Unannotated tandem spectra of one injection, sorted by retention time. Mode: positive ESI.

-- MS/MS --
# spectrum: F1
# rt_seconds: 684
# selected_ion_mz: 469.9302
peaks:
90.978 | 30; 129.990 | 100; 132.994 | 40; 148.920 | 29; 150.125 | 34
158.966 | 28; 159.966 | 27; 193.091 | 27; 197.976 | 39; 200.954 | 96
226.953 | 36; 261.111 | 28; 261.149 | 28; 264.974 | 20; 265.963 | 27
294.707 | 4; 337.237 | 25; 381.251 | 19; 422.822 | 17

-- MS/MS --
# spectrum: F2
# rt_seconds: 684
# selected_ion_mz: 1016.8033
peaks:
107.967 | 38; 158.964 | 36; 193.086 | 25; 226.958 | 100; 227.198 | 29
227.954 | 27; 242.922 | 29; 265.146 | 34; 294.929 | 26; 304.973 | 25
336.929 | 27; 362.927 | 33; 406.238 | 27; 430.921 | 34; 469.913 | 46
471.020 | 33; 474.951 | 37; 494.606 | 26; 537.924 | 27; 540.901 | 66
542.931 | 32; 605.908 | 29; 606.931 | 25; 608.883 | 37; 609.894 | 24
634.818 | 30; 676.880 | 24; 744.898 | 32; 758.884 | 31; 810.617 | 29
812.536 | 29; 843.222 | 28; 859.948 | 36; 899.464 | 27; 906.826 | 26
952.829 | 24

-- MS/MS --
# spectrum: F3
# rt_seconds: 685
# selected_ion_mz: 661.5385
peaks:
143.048 | 25; 158.966 | 100; 200.957 | 20; 226.954 | 54; 227.957 | 21
242.937 | 25; 273.046 | 21; 279.134 | 25; 291.195 | 23; 294.943 | 22
311.113 | 21; 319.894 | 19; 332.931 | 17; 336.933 | 19; 387.173 | 18
399.205 | 24; 425.346 | 17; 430.917 | 17; 434.901 | 18; 435.287 | 19
439.283 | 27; 442.986 | 19; 489.124 | 21; 511.126 | 18; 551.329 | 21
553.340 | 22; 571.867 | 20; 592.370 | 28; 607.389 | 19; 608.393 | 17
628.890 | 30; 646.884 | 21; 658.607 | 23; 659.309 | 25; 659.631 | 23
661.540 | 98

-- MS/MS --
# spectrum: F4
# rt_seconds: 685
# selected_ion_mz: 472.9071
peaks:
123.047 | 34; 129.991 | 89; 130.993 | 26; 132.988 | 51; 135.004 | 88
135.121 | 42; 136.959 | 14; 158.964 | 53; 172.120 | 41; 174.943 | 45
197.972 | 44; 200.952 | 100; 201.005 | 9; 201.957 | 39; 209.081 | 32
223.104 | 56; 226.954 | 44; 229.146 | 37; 239.122 | 54; 265.957 | 44
266.908 | 32; 268.944 | 15; 270.972 | 41; 280.909 | 46; 289.794 | 16
373.165 | 48; 375.264 | 24; 379.210 | 35; 391.182 | 64; 413.272 | 35
425.322 | 41; 438.457 | 44; 438.886 | 15; 471.227 | 37; 471.274 | 51
471.326 | 62

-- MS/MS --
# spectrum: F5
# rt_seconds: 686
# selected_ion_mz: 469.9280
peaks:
129.991 | 89; 132.987 | 17; 158.967 | 25; 165.091 | 18; 172.112 | 6
197.969 | 15; 200.955 | 100; 214.077 | 16; 218.962 | 17; 226.955 | 20
236.268 | 16; 247.099 | 18; 254.277 | 18; 265.963 | 21; 266.031 | 19
273.161 | 17; 315.923 | 18; 323.141 | 19; 330.897 | 18; 331.063 | 22
338.953 | 16; 357.156 | 22; 373.242 | 21; 427.298 | 18; 467.308 | 13
467.342 | 14; 467.416 | 12; 468.307 | 6

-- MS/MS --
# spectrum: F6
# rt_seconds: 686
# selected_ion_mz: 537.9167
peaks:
119.006 | 23; 128.953 | 26; 129.987 | 70; 130.995 | 21; 135.003 | 38
150.123 | 23; 197.979 | 28; 200.956 | 100; 200.993 | 23; 226.958 | 39
265.963 | 22; 268.312 | 22; 269.082 | 23; 270.988 | 19; 279.972 | 23
281.299 | 38; 286.318 | 27; 297.127 | 30; 312.167 | 16; 318.791 | 16
333.879 | 26; 336.933 | 22; 359.231 | 15; 379.931 | 21; 407.920 | 18
452.816 | 26; 465.267 | 15; 479.532 | 15; 488.860 | 19; 495.296 | 21
503.316 | 26; 521.305 | 15; 522.323 | 21; 535.343 | 18; 535.412 | 19
535.560 | 23

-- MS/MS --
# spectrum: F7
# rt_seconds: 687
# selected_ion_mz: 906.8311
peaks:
129.993 | 21; 158.967 | 18; 200.960 | 11; 226.953 | 39; 227.954 | 11
242.934 | 12; 270.985 | 15; 283.015 | 12; 294.946 | 12; 362.930 | 50
363.935 | 13; 430.914 | 100; 452.296 | 12; 465.215 | 14; 475.275 | 13
498.909 | 67; 499.918 | 13; 505.102 | 12; 537.911 | 11; 555.800 | 17
566.894 | 38; 599.000 | 12; 634.892 | 23; 649.520 | 31; 680.796 | 12
681.783 | 14; 685.436 | 11; 705.256 | 12; 768.590 | 15; 772.528 | 21
773.531 | 15; 776.790 | 12; 793.873 | 12; 800.565 | 11; 836.630 | 13
837.591 | 13

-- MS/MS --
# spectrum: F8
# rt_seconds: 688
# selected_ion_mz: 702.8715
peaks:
149.131 | 7; 158.966 | 8; 163.161 | 4; 184.074 | 12; 185.076 | 4
209.078 | 4; 226.953 | 100; 227.956 | 10; 267.078 | 5; 267.273 | 4
270.975 | 4; 294.942 | 17; 313.281 | 5; 314.284 | 4; 337.270 | 5
339.295 | 6; 340.290 | 6; 341.300 | 5; 343.231 | 4; 362.928 | 31
363.899 | 4; 364.265 | 4; 368.922 | 5; 376.908 | 4; 385.851 | 5
390.894 | 4; 424.866 | 5; 430.921 | 9; 430.996 | 4; 465.215 | 5
498.908 | 4; 561.525 | 5; 562.544 | 4; 634.868 | 4; 654.871 | 6
660.199 | 5

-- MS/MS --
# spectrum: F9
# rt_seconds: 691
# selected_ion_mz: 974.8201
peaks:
135.005 | 32; 158.961 | 26; 226.956 | 84; 362.930 | 49; 420.864 | 21
430.919 | 100; 431.920 | 25; 469.927 | 19; 498.920 | 41; 512.946 | 20
566.895 | 30; 567.899 | 22; 567.913 | 16; 567.929 | 18; 590.506 | 19
627.138 | 16; 632.635 | 47; 634.887 | 23; 637.986 | 27; 669.178 | 16
698.855 | 20; 702.865 | 24; 704.886 | 27; 706.849 | 17; 711.777 | 18
726.758 | 16; 761.041 | 18; 770.773 | 16; 770.846 | 19; 792.606 | 18
838.841 | 16; 862.880 | 16; 909.495 | 20; 925.712 | 16; 971.533 | 17
973.023 | 18

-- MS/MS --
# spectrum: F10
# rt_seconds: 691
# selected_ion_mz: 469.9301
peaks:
121.062 | 21; 129.988 | 100; 149.003 | 20; 158.966 | 22; 197.977 | 17
198.981 | 6; 200.134 | 5; 200.955 | 41; 226.260 | 15; 226.955 | 22
227.954 | 17; 240.916 | 18; 265.973 | 23; 325.130 | 20; 362.861 | 23
383.208 | 16; 401.279 | 19; 403.171 | 17; 413.268 | 24; 467.330 | 23

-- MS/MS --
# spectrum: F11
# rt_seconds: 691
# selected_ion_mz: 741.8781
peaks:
159.044 | 27; 184.075 | 41; 200.955 | 73; 226.954 | 100; 227.964 | 30
264.926 | 29; 265.964 | 73; 282.957 | 26; 294.942 | 26; 294.960 | 24
304.934 | 27; 333.962 | 27; 336.934 | 82; 337.942 | 32; 362.939 | 25
363.286 | 22; 378.273 | 33; 385.257 | 33; 385.987 | 23; 397.251 | 23
401.944 | 23; 404.918 | 49; 405.917 | 29; 409.163 | 56; 431.050 | 23
448.954 | 26; 469.947 | 31; 482.308 | 24; 540.879 | 23; 559.188 | 23
575.829 | 24; 625.496 | 27; 646.130 | 25; 671.961 | 31; 683.514 | 50
739.384 | 23

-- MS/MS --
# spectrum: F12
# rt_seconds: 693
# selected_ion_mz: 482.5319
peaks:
198.227 | 21; 226.251 | 4; 230.066 | 11; 230.250 | 11; 230.930 | 14
235.000 | 12; 240.274 | 13; 242.299 | 17; 254.289 | 28; 256.309 | 4
258.275 | 12; 268.312 | 14; 278.091 | 4; 282.323 | 15; 286.318 | 15
298.921 | 12; 301.203 | 7; 307.351 | 5; 311.352 | 15; 337.204 | 13
350.969 | 11; 412.859 | 14; 425.248 | 10; 434.283 | 12; 441.308 | 15
443.271 | 15; 454.864 | 17; 464.518 | 12; 482.530 | 100

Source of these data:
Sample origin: Homo sapiens
Instrument: maXis
Preparation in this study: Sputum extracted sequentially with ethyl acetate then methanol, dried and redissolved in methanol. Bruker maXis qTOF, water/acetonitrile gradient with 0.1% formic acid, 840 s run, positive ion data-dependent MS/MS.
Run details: clinical group: cystic fibrosis; material: sputum; method: Bruker maXis qTOF, positive mode, LC-MS/MS; extract: ethyl acetate then methanol
Study: CF Sputum Samples Exacerbation Longitudinal
